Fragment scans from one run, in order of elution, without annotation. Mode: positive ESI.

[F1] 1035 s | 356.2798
95.079,32% | 97.093,15% | 98.003,23% |
100.083,15% | 102.051,94% | 104.061,12% |
105.079,26% | 106.071,16% | 107.055,18% |
120.063,95% | 121.100,14% | 130.061,16% |
166.061,16% | 183.121,12% | 207.906,21% |
255.076,19% | 265.203,42% | 273.175,14% |
290.197,17% | 291.096,16% | 303.231,12% |
305.201,15% | 308.134,65% | 309.138,28% |
310.095,23% | 312.279,17% | 319.166,14% |
321.183,13% | 322.273,14% | 329.186,14% |
329.299,13% | 336.116,27% | 338.264,44% |
340.253,22% | 354.141,14% | 356.277,100%

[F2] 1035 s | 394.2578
95.063,2% | 97.102,3% | 102.052,2% |
105.062,4% | 109.081,3% | 123.027,2% |
133.117,2% | 141.052,2% | 144.097,2% |
261.137,2% | 271.154,1% | 279.219,2% |
288.092,2% | 295.193,13% | 296.104,2% |
297.231,2% | 309.087,2% | 310.384,2% |
312.097,1% | 321.283,6% | 323.225,1% |
325.115,2% | 334.266,3% | 337.162,3% |
343.123,2% | 347.132,2% | 351.116,2% |
354.140,1% | 355.155,3% | 361.286,2% |
363.168,2% | 376.252,3% | 378.264,4% |
379.131,2% | 392.250,4% | 394.255,100%

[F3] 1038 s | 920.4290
397.266,2% | 454.274,3% | 455.296,2% |
472.301,100% | 473.304,81% | 474.308,18%

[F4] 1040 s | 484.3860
91.047,6% | 94.057,5% | 97.094,5% |
108.042,5% | 109.097,11% | 111.126,8% |
112.081,6% | 119.058,5% | 121.065,5% |
125.083,6% | 129.058,7% | 133.077,7% |
268.109,5% | 273.237,6% | 275.114,6% |
283.172,29% | 295.168,5% | 299.251,9% |
309.199,6% | 317.329,6% | 339.775,6% |
343.177,6% | 361.295,10% | 368.224,5% |
393.309,5% | 405.311,6% | 416.185,5% |
418.103,5% | 428.316,5% | 449.344,100% |
450.360,31% | 451.352,27% | 467.350,10% |
469.374,8% | 470.986,6% | 482.314,18%

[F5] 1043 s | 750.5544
109.100,3% | 321.256,11% | 322.261,3% |
339.267,17% | 340.268,5% | 414.299,84% |
415.302,24% | 416.306,4% | 432.309,58% |
433.314,17% | 434.318,3% | 450.321,100% |
451.323,30% | 452.329,5%

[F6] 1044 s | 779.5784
105.067,4% | 108.084,4% | 119.083,3% |
121.101,3% | 126.096,3% | 283.227,3% |
298.259,4% | 312.255,95% | 313.252,25% |
320.227,3% | 321.252,17% | 322.258,5% |
330.262,87% | 331.263,24% | 334.226,4% |
335.215,3% | 339.266,27% | 340.267,9% |
414.302,100% | 415.303,42% | 416.301,11% |
425.261,3% | 432.312,69% | 433.311,25% |
434.321,9% | 448.301,3% | 450.318,94% |
451.320,43% | 452.328,12% | 472.296,3% |
480.179,3% | 481.157,3% | 482.242,4% |
483.319,4% | 488.190,4% | 552.675,3%

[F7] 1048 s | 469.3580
87.040,11% | 95.082,15% | 103.049,9% |
105.051,25% | 107.084,31% | 111.111,26% |
117.049,9% | 121.038,13% | 122.077,11% |
130.064,11% | 131.080,18% | 161.108,20% |
179.131,11% | 235.182,75% | 236.180,13% |
282.271,74% | 294.259,10% | 308.256,10% |
325.250,11% | 353.172,10% | 363.294,22% |
381.154,10% | 381.316,39% | 382.326,28% |
399.316,26% | 400.323,13% | 414.300,100% |
415.301,35% | 417.334,33% | 431.313,13% |
432.299,32% | 433.319,12% | 450.311,26% |
451.245,12% | 453.348,43% | 467.290,40%

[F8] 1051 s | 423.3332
91.047,50% | 94.063,33% | 97.068,48% |
109.055,31% | 111.125,31% | 119.047,74% |
130.043,30% | 135.076,24% | 136.071,29% |
137.857,27% | 140.028,25% | 147.115,23% |
159.109,25% | 223.163,36% | 274.197,23% |
278.222,44% | 290.205,25% | 291.186,43% |
291.313,22% | 297.157,29% | 311.226,49% |
312.221,42% | 321.226,28% | 323.216,43% |
332.047,39% | 353.237,24% | 358.264,97% |
358.415,23% | 364.236,100% | 368.368,26% |
369.270,36% | 381.169,27% | 386.290,28% |
403.254,24% | 404.284,92% | 405.290,25%

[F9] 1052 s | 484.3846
101.020,8% | 109.035,3% | 111.114,2% |
133.084,7% | 145.048,3% | 273.187,3% |
283.176,27% | 284.180,4% | 299.255,7% |
361.281,3% | 405.317,7% | 413.295,2% |
449.346,100% | 450.348,20% | 451.343,3% |
467.363,7% | 468.363,3%

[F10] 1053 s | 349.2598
89.051,22% | 91.050,49% | 92.050,21% |
110.045,18% | 123.113,22% | 152.101,36% |
261.218,19% | 262.186,10% | 275.858,13% |
277.213,19% | 279.219,13% | 281.214,20% |
285.767,8% | 286.152,8% | 287.213,100% |
287.766,10% | 288.212,54% | 294.228,14% |
295.164,21% | 299.346,8% | 306.300,10% |
311.216,15% | 329.226,49% | 330.024,6% |
332.150,11% | 333.293,19% | 334.242,28% |
347.076,15% | 347.212,56% | 347.358,13%

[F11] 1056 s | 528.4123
109.098,3% | 111.115,2% | 133.086,5% |
283.177,4% | 299.257,11% | 300.257,4% |
309.195,3% | 317.273,2% | 327.202,29% |
328.204,5% | 361.288,3% | 405.321,3% |
449.344,4% | 493.370,100% | 494.377,24% |
495.371,4% | 511.379,10% | 512.390,2% |
528.410,7%

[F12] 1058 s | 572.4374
95.084,3% | 97.096,2% | 111.116,3% |
133.083,6% | 265.163,2% | 283.171,3% |
299.257,11% | 309.186,4% | 327.198,3% |
339.240,3% | 371.229,19% | 372.228,4% |
405.323,3% | 449.347,4% | 493.376,6% |
537.398,100% | 538.401,30% | 539.405,4% |
555.401,11% | 556.409,3% | 572.431,26%

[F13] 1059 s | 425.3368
95.089,44% | 96.042,36% | 103.044,23% |
107.065,28% | 109.094,22% | 112.075,100% |
113.106,24% | 115.092,25% | 120.052,20% |
121.046,21% | 129.090,31% | 130.099,26% |
137.056,30% | 241.125,24% | 254.191,23% |
295.211,27% | 301.153,23% | 306.129,24% |
311.234,44% | 322.180,34% | 323.162,22% |
328.206,23% | 337.223,22% | 346.131,25% |
354.129,21% | 355.266,38% | 361.280,43% |
362.273,28% | 363.204,24% | 365.309,65% |
373.265,34% | 387.255,33% | 391.082,23% |
392.215,26% | 407.337,41% | 410.297,22%

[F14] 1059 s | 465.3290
91.051,1% | 92.047,1% | 95.048,1% |
98.091,1% | 108.041,1% | 124.036,1% |
126.074,1% | 131.093,1% | 235.834,1% |
269.238,1% | 270.245,1% | 271.157,1% |
300.116,1% | 302.164,1% | 306.162,1% |
307.217,1% | 313.095,1% | 325.231,1% |
338.113,1% | 371.280,1% | 379.186,1% |
381.254,1% | 395.284,1% | 411.342,1% |
412.300,1% | 414.304,1% | 428.283,1% |
429.242,1% | 445.294,1% | 447.321,10% |
448.317,3% | 449.167,1% | 449.334,1% |
451.355,1% | 463.242,1% | 465.326,100%

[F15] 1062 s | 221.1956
91.049,53% | 93.039,20% | 93.083,12% |
95.085,100% | 102.023,6% | 103.062,29% |
105.064,62% | 106.866,8% | 107.047,22% |
108.080,23% | 109.067,15% | 109.120,25% |
109.913,8% | 110.056,65% | 113.052,18% |
115.050,16% | 116.051,23% | 117.066,40% |
123.090,11% | 129.063,19% | 133.105,23% |
135.080,23% | 147.978,2% | 152.057,5%

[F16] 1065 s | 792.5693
111.111,3% | 133.080,2% | 284.185,2% |
289.166,2% | 299.249,2% | 323.229,2% |
325.223,2% | 343.276,2% | 356.238,2% |
364.235,2% | 384.296,2% | 385.296,2% |
402.310,6% | 403.268,2% | 414.293,3% |
416.800,2% | 424.302,3% | 425.268,2% |
435.233,3% | 437.297,3% | 450.347,2% |
466.296,3% | 479.247,3% | 486.331,2% |
494.271,3% | 504.282,2% | 591.368,3% |
728.862,2% | 757.527,20% | 758.527,13% |
759.545,3% | 774.315,2% | 775.530,6% |
776.525,5% | 777.552,4% | 792.560,100%

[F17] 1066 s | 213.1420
81.007,5% | 90.035,5% | 91.049,10% |
94.061,7% | 95.064,6% | 96.016,2% |
96.075,4% | 105.054,5% | 106.987,3% |
107.058,11% | 115.064,29% | 116.047,6% |
121.075,100% | 122.086,100% | 124.070,6% |
128.054,5% | 134.846,3% | 135.014,3% |
137.150,5% | 138.125,10% | 140.043,12% |
141.044,4%

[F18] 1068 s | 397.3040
102.051,25% | 103.047,33% | 104.049,33% |
109.046,24% | 109.099,33% | 117.076,44% |
121.065,100% | 123.134,37% | 124.035,28% |
129.064,29% | 130.049,42% | 132.047,37% |
133.077,52% | 147.072,33% | 278.078,28% |
281.984,26% | 293.097,27% | 294.213,25% |
317.281,43% | 319.258,25% | 321.038,26% |
328.214,37% | 329.161,41% | 334.257,41% |
335.157,28% | 361.291,85% | 362.244,49% |
363.297,44% | 364.232,57% | 378.262,39% |
380.227,42% | 381.220,28% | 382.237,41% |
394.128,33% | 395.265,37% | 395.703,25%

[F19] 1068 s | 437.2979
95.089,1% | 110.056,1% | 111.079,1% |
113.074,1% | 117.049,3% | 120.088,5% |
121.096,1% | 129.075,1% | 158.101,1% |
253.264,1% | 281.180,1% | 283.180,1% |
286.184,1% | 296.190,1% | 316.211,1% |
325.242,1% | 329.146,1% | 342.192,1% |
344.242,1% | 352.234,1% | 358.182,1% |
360.198,1% | 361.285,1% | 365.286,2% |
367.220,1% | 372.284,3% | 378.169,1% |
393.286,1% | 401.161,1% | 403.202,1% |
418.284,2% | 419.274,2% | 420.268,3% |
434.738,1% | 435.268,5% | 437.296,100%

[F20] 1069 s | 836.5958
290.249,11% | 303.050,7% | 311.112,8% |
320.149,7% | 324.134,8% | 324.249,7% |
352.286,7% | 364.227,7% | 397.296,18% |
403.345,8% | 406.249,7% | 408.281,18% |
409.277,21% | 410.293,19% | 418.165,8% |
419.290,7% | 422.285,14% | 423.280,7% |
424.283,30% | 425.282,17% | 437.294,100% |
438.315,37% | 439.308,16% | 459.289,8% |
463.260,7% | 465.332,8% | 479.139,7% |
503.294,10% | 518.124,8% | 537.260,8% |
539.343,9% | 801.544,15% | 802.544,19% |
803.579,10% | 818.086,7% | 819.552,13%

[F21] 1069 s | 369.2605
95.079,2% | 96.047,2% | 98.042,1% |
101.062,2% | 103.053,1% | 105.068,1% |
106.055,1% | 109.096,2% | 121.067,2% |
126.035,1% | 130.150,1% | 139.107,1% |
255.226,1% | 263.178,1% | 271.216,1% |
280.217,1% | 281.172,2% | 289.176,1% |
295.131,1% | 297.208,2% | 299.233,2% |
305.270,1% | 307.288,1% | 324.131,1% |
325.197,1% | 325.300,2% | 329.159,1% |
335.225,2% | 338.076,1% | 350.280,1% |
352.282,27% | 353.279,4% | 358.154,1% |
362.267,1% | 367.226,8% | 369.259,100%

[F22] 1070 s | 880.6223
110.100,12% | 113.056,11% | 308.120,8% |
323.298,10% | 324.256,7% | 368.392,7% |
371.288,7% | 376.124,7% | 380.328,8% |
381.163,8% | 386.324,11% | 397.309,8% |
406.248,9% | 410.300,12% | 416.270,11% |
418.310,7% | 426.118,9% | 437.300,29% |
438.293,10% | 443.207,13% | 447.254,8% |
451.250,13% | 452.140,7% | 453.291,100% |
454.302,14% | 465.334,8% | 481.317,11% |
484.331,8% | 493.191,9% | 549.308,8% |
559.994,8% | 566.338,11% | 581.218,8% |
635.172,9% | 700.359,8% | 786.527,7%

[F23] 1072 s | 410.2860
84.073,3% | 91.054,3% | 93.065,3% |
95.090,5% | 105.067,6% | 110.053,3% |
114.091,3% | 121.057,5% | 135.122,3% |
143.071,3% | 279.148,3% | 282.278,11% |
287.201,5% | 297.294,4% | 306.201,3% |
308.180,3% | 315.236,4% | 320.218,5% |
327.220,2% | 338.232,4% | 339.229,5% |
349.186,3% | 351.214,2% | 353.271,3% |
363.268,3% | 368.152,3% | 369.157,4% |
376.219,2% | 377.317,3% | 381.209,3% |
382.111,3% | 390.274,3% | 394.263,3% |
399.772,3% | 408.271,20% | 410.282,100%

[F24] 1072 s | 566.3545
95.071,2% | 97.027,12% | 99.040,9% |
101.021,86% | 102.022,8% | 107.080,6% |
109.028,19% | 109.100,6% | 110.035,4% |
111.103,3% | 119.030,19% | 127.038,18% |
128.046,5% | 130.038,4% | 135.118,2% |
143.031,3% | 145.051,9% | 251.232,9% |
260.964,2% | 263.076,21% | 269.247,100% |
270.252,15% | 271.236,3% | 281.261,2% |
359.258,3% | 377.271,4% | 395.284,4% |
409.281,3% | 413.293,2% | 495.275,5% |
551.332,3% | 552.294,3%

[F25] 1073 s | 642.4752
115.028,13% | 116.070,16% | 162.084,14% |
272.288,13% | 285.094,13% | 286.090,17% |
293.202,15% | 307.234,13% | 314.146,15% |
316.138,13% | 317.263,20% | 323.218,100% |
324.221,39% | 325.198,78% | 326.209,17% |
328.270,16% | 339.249,53% | 340.241,21% |
351.229,30% | 352.162,14% | 354.122,17% |
355.134,17% | 360.250,17% | 366.246,13% |
369.213,22% | 371.199,13% | 397.274,14% |
408.120,30% | 446.234,15% | 459.276,33% |
465.240,14% | 580.226,16% | 599.614,13% |
608.286,13% | 625.455,16% | 640.357,27%

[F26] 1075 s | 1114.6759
101.021,8% | 119.032,8% | 127.038,4% |
145.050,4% | 263.076,5% | 269.247,15% |
270.248,3% | 531.318,8% | 532.315,3% |
549.328,10% | 550.332,4% | 566.353,100% |
567.356,31% | 568.357,7% | 571.308,32% |
572.310,4%

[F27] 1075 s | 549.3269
85.025,2% | 91.049,3% | 97.028,16% |
98.031,2% | 101.021,80% | 102.019,4% |
103.034,7% | 105.047,2% | 107.086,10% |
109.030,19% | 109.093,4% | 111.068,3% |
117.048,2% | 119.033,15% | 121.094,4% |
123.115,3% | 127.039,14% | 130.038,4% |
137.033,2% | 145.048,4% | 251.241,8% |
263.073,12% | 269.247,100% | 270.255,11% |
273.223,2% | 274.123,2% | 295.231,2% |
310.277,3% | 338.292,2% | 341.243,3% |
354.064,2% | 359.254,7% | 377.263,4% |
395.273,4%

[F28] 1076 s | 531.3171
95.025,5% | 95.081,5% | 96.088,8% |
97.024,16% | 101.025,40% | 107.087,5% |
108.051,5% | 109.030,18% | 109.121,13% |
110.028,5% | 111.086,7% | 112.078,7% |
114.051,5% | 127.035,100% | 133.089,7% |
145.053,19% | 245.067,5% | 269.262,6% |
306.175,7% | 317.235,7% | 327.202,10% |
331.264,14% | 343.370,5% | 359.256,7% |
360.265,8% | 377.256,14% | 405.320,7% |
465.290,5% | 493.369,22% | 494.389,12% |
495.360,8% | 498.299,7% | 513.291,10% |
514.313,7% | 529.268,11% | 531.318,5%

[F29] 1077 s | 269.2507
95.069,100% | 105.086,77% | 122.021,37% |
125.100,72% | 156.076,100% | 190.008,28% |
214.929,40%

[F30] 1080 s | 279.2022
91.050,51% | 104.862,9% | 105.062,39% |
107.084,77% | 116.060,44% | 122.029,36% |
137.056,43% | 253.760,24% | 263.231,33% |
277.104,100% | 277.241,37%

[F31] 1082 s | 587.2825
98.094,4% | 109.095,2% | 279.194,7% |
294.258,2% | 308.285,2% | 312.253,100% |
313.251,27% | 314.258,4% | 326.309,3% |
328.271,3% | 330.267,12% | 333.210,6% |
377.289,2% | 396.325,3% | 442.326,13% |
442.461,3% | 443.354,4% | 487.233,4% |
488.264,3% | 551.328,2% | 551.415,2% |
559.383,18% | 560.394,8% | 571.391,10% |
572.377,4% | 585.391,2% | 587.283,21%

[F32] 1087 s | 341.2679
91.045,24% | 95.085,28% | 101.054,13% |
102.048,13% | 105.062,13% | 107.080,10% |
109.093,16% | 110.030,12% | 118.057,9% |
119.093,13% | 121.077,9% | 123.118,17% |
125.093,10% | 132.088,12% | 135.112,10% |
156.073,11% | 182.839,9% | 237.184,14% |
253.209,11% | 270.120,12% | 277.176,10% |
279.225,15% | 293.168,12% | 297.253,10% |
298.196,11% | 301.069,10% | 303.233,11% |
307.179,9% | 309.211,20% | 314.153,13% |
321.235,11% | 323.250,24% | 325.182,21% |
327.264,12% | 339.229,32% | 341.267,100%

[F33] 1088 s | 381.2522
91.047,33% | 93.067,29% | 94.061,22% |
95.068,18% | 96.043,59% | 107.092,17% |
108.050,50% | 114.152,19% | 115.041,27% |
117.054,17% | 123.113,22% | 124.073,25% |
133.087,20% | 207.897,17% | 273.185,25% |
281.111,21% | 282.274,18% | 283.231,17% |
292.232,19% | 295.119,21% | 298.277,18% |
299.159,37% | 309.199,100% | 317.172,41% |
321.188,26% | 322.201,28% | 334.235,23% |
335.225,16% | 343.127,17% | 345.362,20% |
347.220,51% | 363.310,46% | 364.232,26% |
365.300,20% | 378.369,26% | 379.298,81%

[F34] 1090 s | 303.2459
91.051,25% | 93.065,22% | 95.081,100% |
96.088,11% | 97.097,52% | 98.100,5% |
99.074,5% | 105.069,40% | 106.069,5% |
107.084,33% | 109.101,86% | 110.101,12% |
111.114,71% | 112.111,4% | 113.095,4% |
115.073,9% | 117.065,5% | 119.083,22% |
121.098,22% | 122.106,5% | 123.112,23% |
125.124,14% | 129.084,3% | 133.102,17% |
135.114,17% | 137.126,12% | 139.110,10% |
147.122,8% | 149.130,5% | 151.113,6% |
153.127,5% | 161.133,7% | 165.134,5% |
175.148,6% | 267.228,21% | 268.231,4%

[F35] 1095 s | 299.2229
91.050,17% | 92.080,9% | 95.083,100% |
96.082,11% | 100.084,8% | 105.071,29% |
107.085,12% | 108.089,11% | 109.090,21% |
111.108,22% | 112.104,3% | 113.104,12% |
115.075,9% | 117.078,10% | 119.081,21% |
121.954,9% | 125.093,12% | 129.992,10% |
135.129,12% | 149.134,12% | 155.084,8% |
159.106,11% | 217.183,9% | 263.900,7% |
264.202,3% | 265.232,8% | 267.967,5% |
268.125,8% | 279.149,10% | 280.250,9% |
281.227,21%

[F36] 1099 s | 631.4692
321.201,3% | 323.213,3% | 325.235,46% |
326.237,16% | 327.209,13% | 328.209,4% |
329.220,100% | 330.224,20% | 331.214,2%

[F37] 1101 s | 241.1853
45.932,33% | 93.060,39% | 95.041,40% |
105.074,71% | 107.082,100% | 109.071,71% |
111.075,42% | 115.047,32% | 118.050,12% |
118.856,7% | 121.003,7% | 121.087,20% |
127.106,26% | 130.071,35% | 133.107,81% |
135.106,31% | 140.877,16%

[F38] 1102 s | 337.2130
95.008,2% | 95.082,2% | 97.105,2% |
105.065,6% | 108.038,4% | 114.928,1% |
125.091,2% | 125.947,3% | 144.055,3% |
184.059,3% | 207.929,2% | 257.082,3% |
257.276,3% | 259.237,2% | 262.165,4% |
265.211,5% | 277.171,13% | 278.097,2% |
278.180,4% | 279.140,3% | 282.274,2% |
288.158,3% | 290.205,2% | 293.140,2% |
294.785,2% | 299.193,3% | 301.234,3% |
303.220,3% | 320.189,3% | 321.198,2% |
321.691,3% | 322.280,3% | 335.172,3% |
335.347,2% | 337.214,100%

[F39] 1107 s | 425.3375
91.047,17% | 98.083,11% | 105.051,10% |
112.073,35% | 115.079,10% | 129.101,10% |
144.038,10% | 150.080,10% | 255.183,8% |
259.209,10% | 268.253,10% | 273.188,10% |
274.171,12% | 280.126,10% | 293.195,8% |
297.150,15% | 302.185,9% | 308.305,10% |
333.123,8% | 338.226,10% | 342.229,11% |
351.201,9% | 355.249,15% | 357.249,8% |
364.298,8% | 369.281,9% | 371.247,8% |
375.282,10% | 380.315,10% | 389.245,15% |
392.229,13% | 393.180,11% | 407.342,29% |
410.228,11% | 422.309,9% | 423.271,100%

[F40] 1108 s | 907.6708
465.329,79% | 466.330,100% | 467.339,45% |
468.334,7% | 487.302,3%

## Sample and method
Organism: Bacteria (unidentified marine isolate)
Acquired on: micrOTOF-Q II
Material: bacterial culture extract
Extract: ethyl acetate
Method: C18 reverse phase, ESI positive, micrOTOF-Q II
Insecticidal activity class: C
Medium: A1 liquid medium
Study: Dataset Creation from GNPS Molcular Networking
